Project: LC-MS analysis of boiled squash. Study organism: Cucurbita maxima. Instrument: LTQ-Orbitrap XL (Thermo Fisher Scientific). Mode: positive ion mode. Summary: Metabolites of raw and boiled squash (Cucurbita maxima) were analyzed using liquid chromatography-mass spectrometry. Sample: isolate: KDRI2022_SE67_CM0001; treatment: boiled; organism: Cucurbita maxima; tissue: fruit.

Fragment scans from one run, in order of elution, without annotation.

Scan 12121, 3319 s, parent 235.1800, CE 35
86.004; 1.000 / 87.107; 0.055

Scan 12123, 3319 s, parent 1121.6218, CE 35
843.420; 1.000 / 1065.581; 0.514 / 844.461; 0.376 / 1105.721; 0.130 / 509.170; 0.048 / 994.625; 0.045 / 845.462; 0.042 / 681.413; 0.029 / 1037.513; 0.022

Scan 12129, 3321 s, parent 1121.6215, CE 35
843.430; 1.000 / 1065.598; 0.455 / 844.466; 0.388 / 1105.624; 0.116 / 509.179; 0.054 / 845.505; 0.037 / 994.532; 0.031 / 1037.593; 0.025 / 681.329; 0.024

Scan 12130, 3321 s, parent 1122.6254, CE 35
843.412; 1.000 / 844.425; 0.324 / 509.181; 0.049 / 681.455; 0.027

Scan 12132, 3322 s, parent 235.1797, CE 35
86.035; 1.000 / 87.095; 0.059

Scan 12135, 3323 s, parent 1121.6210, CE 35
843.425; 1.000 / 1065.571; 0.460 / 844.479; 0.347 / 1105.609; 0.113 / 509.178; 0.044 / 845.433; 0.043 / 994.492; 0.036 / 1037.672; 0.029 / 681.391; 0.028

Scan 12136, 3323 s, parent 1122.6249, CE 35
843.450; 1.000 / 844.425; 0.352 / 509.236; 0.045 / 681.414; 0.028

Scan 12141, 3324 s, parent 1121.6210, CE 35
843.495; 1.000 / 844.496; 0.331 / 1065.620; 0.314 / 1105.684; 0.069 / 509.214; 0.046 / 845.574; 0.039 / 994.643; 0.034 / 681.423; 0.033

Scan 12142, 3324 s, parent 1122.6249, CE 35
843.452; 1.000 / 844.409; 0.351 / 509.295; 0.052 / 681.451; 0.025

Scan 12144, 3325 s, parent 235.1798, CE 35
86.000; 1.000 / 87.054; 0.041

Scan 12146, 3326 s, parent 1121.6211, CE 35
843.403; 1.000 / 844.463; 0.357 / 1065.642; 0.330 / 1105.566; 0.074 / 509.197; 0.050 / 845.395; 0.043 / 681.328; 0.027 / 994.484; 0.024

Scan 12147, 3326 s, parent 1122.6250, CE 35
843.432; 1.000 / 844.432; 0.369 / 509.254; 0.050 / 681.454; 0.029

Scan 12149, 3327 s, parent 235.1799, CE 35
86.001; 1.000 / 87.001; 0.057

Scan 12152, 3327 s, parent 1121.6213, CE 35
843.413; 1.000 / 1065.597; 0.382 / 844.431; 0.358 / 1105.660; 0.101 / 845.517; 0.054 / 509.227; 0.050 / 994.566; 0.031 / 681.407; 0.031

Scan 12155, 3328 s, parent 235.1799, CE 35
86.024; 1.000 / 86.996; 0.052

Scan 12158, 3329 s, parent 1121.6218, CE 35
843.475; 1.000 / 1065.614; 0.560 / 844.471; 0.367 / 1105.710; 0.143 / 509.190; 0.055 / 845.416; 0.049 / 994.762; 0.033 / 1037.606; 0.027 / 681.412; 0.025 / 567.277; 0.024

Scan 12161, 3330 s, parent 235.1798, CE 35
86.033; 1.000 / 87.129; 0.050

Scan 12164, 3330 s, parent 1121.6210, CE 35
843.419; 1.000 / 1065.561; 0.380 / 844.436; 0.372 / 1105.596; 0.092 / 509.190; 0.043 / 845.513; 0.040 / 994.580; 0.033 / 681.393; 0.030 / 1037.594; 0.021

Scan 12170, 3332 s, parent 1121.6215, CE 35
843.463; 1.000 / 1065.592; 0.656 / 844.449; 0.343 / 1105.767; 0.135 / 509.217; 0.053 / 845.518; 0.047 / 994.511; 0.045 / 1037.642; 0.032 / 681.405; 0.028

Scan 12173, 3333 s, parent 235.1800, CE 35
86.051; 1.000 / 87.103; 0.054

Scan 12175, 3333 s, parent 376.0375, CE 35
307.990; 1.000 / 309.106; 0.055

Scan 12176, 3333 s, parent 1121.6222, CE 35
843.430; 1.000 / 1065.547; 0.911 / 844.455; 0.376 / 1105.654; 0.219 / 994.628; 0.105 / 845.479; 0.056 / 509.249; 0.051 / 863.526; 0.043 / 1037.649; 0.042 / 1095.723; 0.038 / 681.396; 0.032 / 1061.703; 0.021

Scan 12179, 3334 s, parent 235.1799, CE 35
86.032; 1.000 / 87.056; 0.054

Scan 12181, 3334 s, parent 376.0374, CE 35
307.922; 1.000 / 309.057; 0.070

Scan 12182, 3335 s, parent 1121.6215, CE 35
843.400; 1.000 / 1065.577; 0.814 / 844.433; 0.372 / 1105.592; 0.212 / 994.590; 0.059 / 509.176; 0.059 / 845.556; 0.054 / 1037.598; 0.049 / 1095.607; 0.037 / 863.587; 0.026 / 681.328; 0.023

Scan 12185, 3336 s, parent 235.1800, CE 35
86.021; 1.000 / 87.066; 0.059

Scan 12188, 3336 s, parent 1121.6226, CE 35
843.425; 1.000 / 509.290; 0.043 / 681.442; 0.027

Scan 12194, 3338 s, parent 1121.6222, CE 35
843.423; 1.000 / 509.207; 0.041 / 681.384; 0.028

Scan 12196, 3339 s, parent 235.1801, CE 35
86.001; 1.000 / 87.124; 0.049

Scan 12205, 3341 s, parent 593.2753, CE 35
533.322; 1.000 / 534.309; 0.347 / 565.285; 0.032 / 531.300; 0.027 / 575.160; 0.026 / 461.309; 0.025 / 564.231; 0.020 / 473.355; 0.020
